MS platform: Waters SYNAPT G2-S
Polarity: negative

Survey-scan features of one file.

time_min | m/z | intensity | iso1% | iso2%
2.70 | 748.005 | 4.2e2 | - | -
2.70 | 245.576 | 4.2e2 | - | -
2.70 | 370.058 | 3.9e2 | - | -
2.70 | 245.179 | 3.3e2 | - | -
2.70 | 503.077 | 3.2e2 | - | -
2.70 | 742.992 | 2.8e2 | - | -
2.70 | 361.939 | 1.5e2 | - | -
2.72 | 458.022 | 1.3e3 | 22 | -
2.72 | 245.486 | 6.9e2 | - | -
2.72 | 593.070 | 3.4e2 | - | -
2.72 | 763.977 | 2.9e2 | - | -
2.72 | 503.084 | 2.8e2 | - | -
2.72 | 497.976 | 2.8e2 | - | -
2.72 | 397.024 | 2.7e2 | - | -
2.72 | 489.065 | 2.6e2 | - | -
2.72 | 205.983 | 1.7e2 | - | -
2.74 | 113.024 | 1.8e3 | - | -
2.74 | 175.025 | 1.5e3 | - | -
2.74 | 371.135 | 7.1e2 | - | -
2.74 | 381.066 | 6.5e2 | - | -
2.74 | 245.323 | 6.1e2 | - | -
2.74 | 245.408 | 5.4e2 | - | -
2.74 | 245.348 | 4.2e2 | - | -
2.74 | 245.228 | 3.8e2 | - | -
2.74 | 301.123 | 3.3e2 | - | -
2.74 | 782.021 | 2.2e2 | - | -
2.74 | 244.977 | 1.5e2 | - | -
2.74 | 556.978 | 1.5e2 | - | -
2.75 | 488.158 | 1.5e3 | - | -
2.75 | 360.148 | 1.3e3 | - | -
2.75 | 132.045 | 1.1e3 | - | -
2.75 | 734.177 | 7.4e2 | - | -
2.75 | 245.536 | 6.5e2 | - | -
2.75 | 245.449 | 5.0e2 | - | -
2.75 | 530.991 | 4.4e2 | - | -
2.75 | 245.310 | 2.9e2 | - | -
2.75 | 749.010 | 2.4e2 | - | -
2.75 | 147.044 | 2.1e2 | - | -
2.75 | 245.109 | 1.7e2 | - | -
2.78 | 253.035 | 1.0e3 | - | -
2.78 | 534.996 | 8.8e2 | 21 | -
2.78 | 550.963 | 7.6e2 | 34 | -
2.78 | 334.132 | 6.9e2 | - | -
2.78 | 536.097 | 5.6e2 | - | -
2.78 | 130.998 | 3.8e2 | - | -
2.78 | 632.964 | 2.9e2 | - | -
2.78 | 871.164 | 2.5e2 | - | -
2.78 | 450.023 | 2.4e2 | - | -
2.78 | 599.953 | 2.0e2 | - | -
2.78 | 441.177 | 1.6e2 | - | -
2.80 | 446.993 | 7.4e2 | - | -
2.80 | 501.985 | 4.3e2 | - | -
2.80 | 245.445 | 4.3e2 | - | -
2.80 | 566.933 | 2.9e2 | - | -
2.80 | 301.020 | 2.6e2 | - | -
2.80 | 237.078 | 2.0e2 | - | -
2.80 | 1001.127 | 1.8e2 | - | -
2.80 | 511.941 | 1.8e2 | - | -
2.82 | 347.134 | 1.8e3 | - | -
2.82 | 380.927 | 1.2e3 | - | -
2.82 | 378.159 | 6.1e2 | - | -
2.82 | 306.137 | 5.6e2 | - | -
2.82 | 245.214 | 5.3e2 | - | -
2.82 | 359.135 | 4.9e2 | - | -
2.82 | 245.459 | 4.9e2 | - | -
2.82 | 367.013 | 3.7e2 | - | -
2.82 | 187.037 | 3.4e2 | - | -
2.82 | 195.065 | 3.1e2 | - | -
2.82 | 245.255 | 3.0e2 | - | -
2.82 | 284.966 | 2.6e2 | - | -
2.83 | 529.065 | 1.4e3 | - | -
2.83 | 488.157 | 1.3e3 | - | -
2.83 | 376.142 | 1.1e3 | 29 | -
2.83 | 255.066 | 8.4e2 | - | -
2.83 | 645.111 | 6.9e2 | - | -
2.83 | 245.501 | 5.6e2 | - | -
2.83 | 245.144 | 4.6e2 | - | -
2.83 | 245.475 | 4.5e2 | - | -
2.83 | 245.239 | 4.4e2 | - | -
2.83 | 428.043 | 3.9e2 | - | -
2.83 | 174.955 | 3.3e2 | - | -
2.83 | 245.297 | 3.0e2 | - | -
2.83 | 202.108 | 2.5e2 | - | -
2.83 | 285.134 | 2.1e2 | - | -
2.83 | 543.947 | 1.6e2 | - | -
2.83 | 212.379 | 1.5e2 | - | -
2.85 | 380.174 | 1.6e3 | - | -
2.85 | 289.038 | 6.9e2 | - | -
2.85 | 243.123 | 6.8e2 | - | -
2.85 | 331.951 | 5.9e2 | - | -
2.85 | 254.048 | 4.8e2 | - | -
2.85 | 492.040 | 4.1e2 | - | -
2.85 | 421.044 | 3.6e2 | - | -
2.85 | 190.020 | 3.1e2 | - | -
2.85 | 245.290 | 2.9e2 | - | -
2.85 | 245.194 | 2.8e2 | - | -
2.85 | 483.002 | 2.5e2 | - | -
2.85 | 568.021 | 1.8e2 | - | -
2.85 | 521.044 | 1.7e2 | - | -
2.85 | 590.283 | 1.7e2 | - | -
2.87 | 282.968 | 1.7e3 | 12 | -
2.87 | 339.034 | 1.2e3 | - | -
2.87 | 549.163 | 1.0e3 | - | -
2.87 | 233.042 | 6.8e2 | - | -
2.87 | 263.148 | 6.2e2 | - | -
2.87 | 373.150 | 6.0e2 | - | -
2.87 | 245.513 | 5.6e2 | - | -
2.87 | 386.943 | 4.8e2 | - | -
2.87 | 418.207 | 4.6e2 | - | -
2.87 | 262.010 | 3.8e2 | - | -
2.87 | 213.067 | 3.1e2 | - | -
2.87 | 402.041 | 2.3e2 | - | -
2.87 | 245.281 | 2.2e2 | - | -
2.87 | 223.004 | 2.1e2 | - | -
2.87 | 279.018 | 2.0e2 | - | -
2.88 | 665.172 | 7.4e2 | 39 | -
2.88 | 625.142 | 7.0e2 | 29 | -
2.88 | 503.083 | 4.8e2 | - | -
2.88 | 375.130 | 3.9e2 | - | -
2.88 | 245.358 | 3.7e2 | - | -
2.88 | 911.191 | 3.3e2 | - | -
2.88 | 227.128 | 3.1e2 | - | -
2.88 | 417.174 | 3.1e2 | - | -
2.88 | 632.960 | 3.0e2 | - | -
2.88 | 415.161 | 2.7e2 | - | -
2.88 | 382.059 | 2.7e2 | - | -
2.88 | 237.081 | 2.4e2 | - | -
2.88 | 255.135 | 1.8e2 | - | -
2.90 | 300.018 | 1.4e3 | - | -
2.90 | 252.085 | 1.1e3 | - | -
2.90 | 313.092 | 1.1e3 | - | -
2.90 | 283.155 | 7.0e2 | - | -
2.90 | 361.023 | 6.8e2 | - | -
2.90 | 495.978 | 4.4e2 | - | -
2.90 | 419.189 | 4.0e2 | - | -
2.90 | 209.082 | 2.3e2 | - | -
2.90 | 255.050 | 1.6e2 | - | -
2.92 | 468.064 | 1.7e3 | 26 | -
2.92 | 319.139 | 8.7e2 | - | -
2.92 | 335.170 | 7.6e2 | - | -
2.92 | 164.042 | 5.3e2 | - | -
2.92 | 254.981 | 4.7e2 | - | -
2.92 | 229.108 | 4.7e2 | - | -
2.92 | 249.011 | 4.2e2 | - | -
2.92 | 245.037 | 3.8e2 | - | -
2.92 | 167.034 | 2.7e2 | - | -
2.92 | 127.113 | 2.7e2 | - | -
2.92 | 377.181 | 2.6e2 | - | -
2.94 | 194.081 | 1.5e3 | - | -
2.94 | 245.463 | 5.3e2 | - | -
2.94 | 245.436 | 5.1e2 | - | -
2.94 | 245.489 | 5.0e2 | - | -
2.94 | 631.187 | 4.3e2 | - | -
2.94 | 333.191 | 3.7e2 | - | -
2.94 | 121.029 | 3.6e2 | - | -
2.94 | 301.129 | 3.0e2 | - | -
2.94 | 366.965 | 2.8e2 | - | -
2.94 | 397.149 | 2.2e2 | - | -
2.94 | 400.169 | 2.2e2 | - | -
2.94 | 167.071 | 2.1e2 | - | -
2.94 | 408.925 | 1.8e2 | - | -
2.96 | 658.086 | 1.5e3 | - | -
2.96 | 565.027 | 1.3e3 | - | -
2.96 | 513.066 | 1.2e3 | - | -
2.96 | 201.112 | 1.0e3 | - | -
2.96 | 729.047 | 9.4e2 | - | -
2.96 | 545.003 | 7.1e2 | - | -
2.96 | 103.003 | 4.7e2 | - | -
2.96 | 215.091 | 4.4e2 | - | -
2.96 | 510.999 | 3.2e2 | - | -
2.96 | 415.145 | 2.8e2 | - | -
2.96 | 402.909 | 2.2e2 | - | -
2.98 | 475.088 | 1.7e3 | - | -
2.98 | 416.192 | 7.5e2 | - | -
2.98 | 299.057 | 5.5e2 | - | -
2.98 | 153.091 | 5.2e2 | - | -
2.98 | 332.116 | 4.7e2 | - | -
2.98 | 379.160 | 3.7e2 | - | -
2.98 | 287.149 | 3.1e2 | - | -
2.98 | 386.946 | 3.0e2 | - | -
2.98 | 190.017 | 2.8e2 | - | -
2.98 | 632.962 | 2.3e2 | - | -
2.98 | 313.165 | 2.3e2 | - | -
2.98 | 213.076 | 1.7e2 | - | -
3.00 | 228.123 | 1.6e3 | - | -
3.00 | 256.118 | 7.1e2 | - | -
3.00 | 257.013 | 3.3e2 | - | -
3.00 | 134.894 | 1.7e2 | - | -
3.02 | 239.090 | 1.3e3 | - | -
3.02 | 206.082 | 1.1e3 | - | -
3.02 | 427.196 | 9.1e2 | - | -
3.02 | 155.107 | 5.4e2 | - | -
3.02 | 225.113 | 5.0e2 | - | -
3.02 | 413.142 | 3.5e2 | - | -
3.02 | 483.035 | 3.3e2 | - | -
3.03 | 264.977 | 1.7e2 | - | -
3.05 | 397.098 | 1.5e3 | - | -
3.05 | 120.045 | 1.5e3 | - | -
3.05 | 303.108 | 1.1e3 | - | -
3.05 | 245.092 | 1.0e3 | - | -
